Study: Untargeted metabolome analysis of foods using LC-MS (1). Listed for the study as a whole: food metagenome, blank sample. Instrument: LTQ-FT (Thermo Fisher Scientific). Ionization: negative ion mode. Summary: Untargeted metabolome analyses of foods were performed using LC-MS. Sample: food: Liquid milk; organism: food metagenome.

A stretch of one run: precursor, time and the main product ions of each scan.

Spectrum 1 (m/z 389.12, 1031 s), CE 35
STRONG (> 25 %): m/z 161.013 162.959 343.203
MEDIUM (5–25 %): m/z 162.198 179.216 180.075 180.966 264.987 323.031 341.130
WEAK (≤ 5 %): m/z 283.040

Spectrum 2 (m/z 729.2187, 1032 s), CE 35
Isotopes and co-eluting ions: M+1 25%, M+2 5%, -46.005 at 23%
STRONG (> 25 %): m/z 386.354 387.354 388.172 388.885 575.323 671.374

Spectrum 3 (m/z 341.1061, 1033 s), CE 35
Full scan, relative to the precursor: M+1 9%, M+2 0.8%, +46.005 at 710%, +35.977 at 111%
STRONG (> 25 %): m/z 160.937
MEDIUM (5–25 %): m/z 178.957
WEAK (≤ 5 %): m/z 323.042

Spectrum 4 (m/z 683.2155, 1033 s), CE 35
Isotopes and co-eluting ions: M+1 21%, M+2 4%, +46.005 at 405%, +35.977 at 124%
STRONG (> 25 %): m/z 340.395 341.221
MEDIUM (5–25 %): m/z 262.710 502.853 604.404 622.846 651.823 665.401
WEAK (≤ 5 %): m/z 636.951

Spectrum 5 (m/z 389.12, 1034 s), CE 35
STRONG (> 25 %): m/z 160.936 163.043 342.288 343.116
MEDIUM (5–25 %): m/z 162.002 181.037 282.850 340.929

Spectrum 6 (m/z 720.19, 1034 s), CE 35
STRONG (> 25 %): m/z 377.285 378.169 681.830 701.476

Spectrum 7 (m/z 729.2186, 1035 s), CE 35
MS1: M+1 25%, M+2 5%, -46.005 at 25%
STRONG (> 25 %): m/z 387.021 440.267 610.314 613.991 632.983 670.449 671.231

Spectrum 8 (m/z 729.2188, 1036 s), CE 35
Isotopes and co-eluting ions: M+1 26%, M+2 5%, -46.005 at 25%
STRONG (> 25 %): m/z 303.183 307.221 385.418 415.247 447.235 608.349 651.668 668.993
MEDIUM (5–25 %): m/z 326.113 655.533 683.211

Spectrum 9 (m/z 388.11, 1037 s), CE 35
STRONG (> 25 %): m/z 161.048 162.068 341.301 342.054
MEDIUM (5–25 %): m/z 179.054 179.931 244.194 327.981
WEAK (≤ 5 %): m/z 144.100

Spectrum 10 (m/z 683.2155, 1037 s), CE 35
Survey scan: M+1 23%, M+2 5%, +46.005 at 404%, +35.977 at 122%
STRONG (> 25 %): m/z 340.822 503.117 604.781
MEDIUM (5–25 %): m/z 420.727 520.984 603.209 623.012

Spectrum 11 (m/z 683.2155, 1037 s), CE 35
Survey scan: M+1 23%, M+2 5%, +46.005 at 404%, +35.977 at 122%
STRONG (> 25 %): m/z 342.045 638.138 645.913
MEDIUM (5–25 %): m/z 323.677
WEAK (≤ 5 %): m/z 624.589

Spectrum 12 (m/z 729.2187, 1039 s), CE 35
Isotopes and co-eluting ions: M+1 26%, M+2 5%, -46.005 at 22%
STRONG (> 25 %): m/z 385.241 386.326 445.840 447.054 669.206
MEDIUM (5–25 %): m/z 445.178 609.461 668.467

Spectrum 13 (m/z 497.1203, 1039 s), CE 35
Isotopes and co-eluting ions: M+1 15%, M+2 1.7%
STRONG (> 25 %): m/z 154.970

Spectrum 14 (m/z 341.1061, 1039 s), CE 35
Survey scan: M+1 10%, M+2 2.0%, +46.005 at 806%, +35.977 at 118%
STRONG (> 25 %): m/z 160.986
MEDIUM (5–25 %): m/z 178.942 295.235 323.217
WEAK (≤ 5 %): m/z 100.988

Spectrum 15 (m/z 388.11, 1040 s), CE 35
STRONG (> 25 %): m/z 161.079 161.918 342.046
MEDIUM (5–25 %): m/z 180.067 340.905

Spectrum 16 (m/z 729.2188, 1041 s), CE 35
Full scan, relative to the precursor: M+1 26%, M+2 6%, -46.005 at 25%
STRONG (> 25 %): m/z 385.224
MEDIUM (5–25 %): m/z 265.239 281.071 325.304 326.258 348.971 386.324 447.294 507.303 569.094 608.989 668.284 669.225 708.099

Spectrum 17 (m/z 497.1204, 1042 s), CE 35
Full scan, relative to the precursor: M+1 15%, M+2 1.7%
STRONG (> 25 %): m/z 155.007

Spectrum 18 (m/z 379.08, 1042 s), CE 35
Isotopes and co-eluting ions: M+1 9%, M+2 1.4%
STRONG (> 25 %): m/z 160.922 178.973
MEDIUM (5–25 %): m/z 142.961 162.011 180.003 263.009 340.959

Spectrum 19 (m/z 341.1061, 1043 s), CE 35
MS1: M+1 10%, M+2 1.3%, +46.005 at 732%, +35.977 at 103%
STRONG (> 25 %): m/z 161.049 162.040
MEDIUM (5–25 %): m/z 178.897 225.166 273.015 297.159 305.886 324.148 325.260
WEAK (≤ 5 %): m/z 140.933

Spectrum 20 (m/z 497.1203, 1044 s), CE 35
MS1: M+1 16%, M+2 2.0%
STRONG (> 25 %): m/z 154.997

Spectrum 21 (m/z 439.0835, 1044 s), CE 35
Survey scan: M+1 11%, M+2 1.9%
STRONG (> 25 %): m/z 161.023 277.170 379.116 421.240
MEDIUM (5–25 %): m/z 178.950 263.095 319.093 323.066 333.110 390.189 391.274 393.217 395.195 403.407

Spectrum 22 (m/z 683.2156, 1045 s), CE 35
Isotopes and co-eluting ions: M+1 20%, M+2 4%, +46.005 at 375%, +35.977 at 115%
STRONG (> 25 %): m/z 257.058 341.103 342.202 512.533

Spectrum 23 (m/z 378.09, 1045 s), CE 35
STRONG (> 25 %): m/z 160.945 162.046
MEDIUM (5–25 %): m/z 179.047 179.921 262.787 263.859
WEAK (≤ 5 %): m/z 282.104 340.712

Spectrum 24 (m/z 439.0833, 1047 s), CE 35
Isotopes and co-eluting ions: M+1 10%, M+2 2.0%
STRONG (> 25 %): m/z 161.014 333.279 379.010 385.032 395.092 420.994
MEDIUM (5–25 %): m/z 178.898 259.047 319.206 393.068 403.253
WEAK (≤ 5 %): m/z 212.936

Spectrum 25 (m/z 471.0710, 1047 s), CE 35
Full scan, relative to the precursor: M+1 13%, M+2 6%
STRONG (> 25 %): m/z 425.018
MEDIUM (5–25 %): m/z 244.920 262.990 305.037 346.915 364.333 364.935 387.019
WEAK (≤ 5 %): m/z 424.415

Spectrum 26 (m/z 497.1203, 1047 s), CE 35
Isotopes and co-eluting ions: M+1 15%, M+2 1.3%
STRONG (> 25 %): m/z 154.969 156.039
MEDIUM (5–25 %): m/z 365.404 438.188 447.474
WEAK (≤ 5 %): m/z 377.973

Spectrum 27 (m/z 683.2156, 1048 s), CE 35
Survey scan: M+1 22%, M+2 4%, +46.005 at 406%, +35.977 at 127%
STRONG (> 25 %): m/z 342.029
MEDIUM (5–25 %): m/z 503.678 602.159

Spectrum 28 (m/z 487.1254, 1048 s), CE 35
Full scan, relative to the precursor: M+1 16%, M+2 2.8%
STRONG (> 25 %): m/z 144.974 395.170 441.046 442.002 443.314
MEDIUM (5–25 %): m/z 381.172 397.204 427.114 469.100
WEAK (≤ 5 %): m/z 444.133

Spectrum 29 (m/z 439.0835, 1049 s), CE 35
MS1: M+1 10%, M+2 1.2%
STRONG (> 25 %): m/z 161.160 276.877 280.115 379.141 393.013 395.185 421.347
MEDIUM (5–25 %): m/z 148.993 178.995 280.741 318.700 330.134 332.852 403.115

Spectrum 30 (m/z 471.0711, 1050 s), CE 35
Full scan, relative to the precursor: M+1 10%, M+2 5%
STRONG (> 25 %): m/z 425.009
MEDIUM (5–25 %): m/z 244.864 304.965 346.897 364.780 387.022
WEAK (≤ 5 %): m/z 364.018

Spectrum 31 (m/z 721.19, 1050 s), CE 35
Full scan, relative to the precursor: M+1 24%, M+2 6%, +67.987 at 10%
STRONG (> 25 %): m/z 379.053 615.451 625.308 678.271 685.331 700.817

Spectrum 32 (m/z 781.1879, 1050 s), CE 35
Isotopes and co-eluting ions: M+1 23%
STRONG (> 25 %): m/z 707.179
MEDIUM (5–25 %): m/z 438.884 490.193

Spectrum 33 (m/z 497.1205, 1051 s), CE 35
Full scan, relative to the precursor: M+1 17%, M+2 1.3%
STRONG (> 25 %): m/z 154.962 155.990
MEDIUM (5–25 %): m/z 378.251 435.429
WEAK (≤ 5 %): m/z 214.964 334.054

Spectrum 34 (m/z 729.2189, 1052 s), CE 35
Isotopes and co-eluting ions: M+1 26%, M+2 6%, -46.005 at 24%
STRONG (> 25 %): m/z 386.037 632.490 669.237 711.662 712.434

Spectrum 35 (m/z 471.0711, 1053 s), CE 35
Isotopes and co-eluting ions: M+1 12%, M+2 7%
STRONG (> 25 %): m/z 424.912
MEDIUM (5–25 %): m/z 244.808 305.080 364.742 386.993

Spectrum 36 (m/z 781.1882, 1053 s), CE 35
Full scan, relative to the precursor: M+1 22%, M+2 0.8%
STRONG (> 25 %): m/z 707.284
MEDIUM (5–25 %): m/z 721.049

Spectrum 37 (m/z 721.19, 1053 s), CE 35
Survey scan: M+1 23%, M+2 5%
STRONG (> 25 %): m/z 379.106 540.756 643.003 647.098
MEDIUM (5–25 %): m/z 378.455 526.365 601.287

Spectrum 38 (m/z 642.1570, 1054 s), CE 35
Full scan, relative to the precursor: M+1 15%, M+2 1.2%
STRONG (> 25 %): m/z 300.100

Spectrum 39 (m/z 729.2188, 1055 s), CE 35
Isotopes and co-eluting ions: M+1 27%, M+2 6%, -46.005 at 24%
STRONG (> 25 %): m/z 254.172 387.129 448.436 507.267 632.158 670.397

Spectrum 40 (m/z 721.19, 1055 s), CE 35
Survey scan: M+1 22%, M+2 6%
STRONG (> 25 %): m/z 379.307 601.241 630.905 703.526

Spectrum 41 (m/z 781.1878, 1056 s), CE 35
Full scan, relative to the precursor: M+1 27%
STRONG (> 25 %): m/z 499.101 523.161 625.384 707.129
MEDIUM (5–25 %): m/z 463.140

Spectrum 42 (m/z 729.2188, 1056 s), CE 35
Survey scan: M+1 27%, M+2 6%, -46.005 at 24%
STRONG (> 25 %): m/z 392.008 633.336

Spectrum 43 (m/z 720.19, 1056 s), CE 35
STRONG (> 25 %): m/z 377.049 378.148 635.534 676.858

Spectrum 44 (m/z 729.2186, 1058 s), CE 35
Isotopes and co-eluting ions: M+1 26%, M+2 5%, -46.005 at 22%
STRONG (> 25 %): m/z 385.324 388.194 568.156 632.135 637.868

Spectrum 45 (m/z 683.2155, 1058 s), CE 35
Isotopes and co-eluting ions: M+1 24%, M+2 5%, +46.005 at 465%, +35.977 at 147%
STRONG (> 25 %): m/z 323.024 340.815
MEDIUM (5–25 %): m/z 401.266 443.128 502.909 521.063 623.129

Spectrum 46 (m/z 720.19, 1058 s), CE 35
STRONG (> 25 %): m/z 463.347 678.545
MEDIUM (5–25 %): m/z 378.276

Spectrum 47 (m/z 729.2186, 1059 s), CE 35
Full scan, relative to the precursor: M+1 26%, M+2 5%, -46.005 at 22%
STRONG (> 25 %): m/z 670.881 695.070

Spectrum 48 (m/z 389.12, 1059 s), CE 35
STRONG (> 25 %): m/z 160.984 163.042 341.085 343.172
MEDIUM (5–25 %): m/z 161.995 180.068
WEAK (≤ 5 %): m/z 181.015 324.937

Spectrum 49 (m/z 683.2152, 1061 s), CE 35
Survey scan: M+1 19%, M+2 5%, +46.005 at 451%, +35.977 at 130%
STRONG (> 25 %): m/z 341.037
MEDIUM (5–25 %): m/z 280.855 357.435 502.775 521.165 604.832 637.046

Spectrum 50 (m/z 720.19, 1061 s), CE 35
STRONG (> 25 %): m/z 378.266 460.910 644.085

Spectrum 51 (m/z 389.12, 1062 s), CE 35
STRONG (> 25 %): m/z 160.995 163.072 342.379 343.092
MEDIUM (5–25 %): m/z 161.945 178.932 181.054 340.986
WEAK (≤ 5 %): m/z 180.076

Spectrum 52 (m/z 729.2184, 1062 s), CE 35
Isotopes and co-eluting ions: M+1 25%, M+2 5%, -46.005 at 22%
STRONG (> 25 %): m/z 568.839 633.468 713.797
MEDIUM (5–25 %): m/z 388.294

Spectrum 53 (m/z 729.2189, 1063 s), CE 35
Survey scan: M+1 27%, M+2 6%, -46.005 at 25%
STRONG (> 25 %): m/z 385.228 386.168 387.273 669.114
MEDIUM (5–25 %): m/z 445.021 446.872

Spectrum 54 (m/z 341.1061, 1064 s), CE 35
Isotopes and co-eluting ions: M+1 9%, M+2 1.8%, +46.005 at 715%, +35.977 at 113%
STRONG (> 25 %): m/z 161.028
MEDIUM (5–25 %): m/z 100.901 178.957
WEAK (≤ 5 %): m/z 143.162 178.058

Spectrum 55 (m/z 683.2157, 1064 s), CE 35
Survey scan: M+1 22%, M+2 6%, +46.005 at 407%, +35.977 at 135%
STRONG (> 25 %): m/z 340.931 622.911 652.896
MEDIUM (5–25 %): m/z 502.801 524.116 549.449 604.736 636.850

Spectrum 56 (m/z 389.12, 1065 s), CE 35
STRONG (> 25 %): m/z 161.053 342.850
MEDIUM (5–25 %): m/z 161.862 162.987 340.984
WEAK (≤ 5 %): m/z 282.847

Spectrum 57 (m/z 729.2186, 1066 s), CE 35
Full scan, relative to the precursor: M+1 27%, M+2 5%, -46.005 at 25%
STRONG (> 25 %): m/z 385.261 386.256 387.237 668.374 669.349
MEDIUM (5–25 %): m/z 326.323 367.278 405.104 446.914 664.703 682.989 708.328

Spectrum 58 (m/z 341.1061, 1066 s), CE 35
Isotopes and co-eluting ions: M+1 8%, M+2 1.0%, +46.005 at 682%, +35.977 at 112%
STRONG (> 25 %): m/z 161.020
MEDIUM (5–25 %): m/z 179.062
WEAK (≤ 5 %): m/z 322.928

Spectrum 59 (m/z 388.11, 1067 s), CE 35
STRONG (> 25 %): m/z 161.030 162.030 341.196 342.061
MEDIUM (5–25 %): m/z 179.039 180.105

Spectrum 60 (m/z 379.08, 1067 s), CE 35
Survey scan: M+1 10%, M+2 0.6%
STRONG (> 25 %): m/z 161.003 178.921
MEDIUM (5–25 %): m/z 142.933 161.969 179.944 262.749 340.953
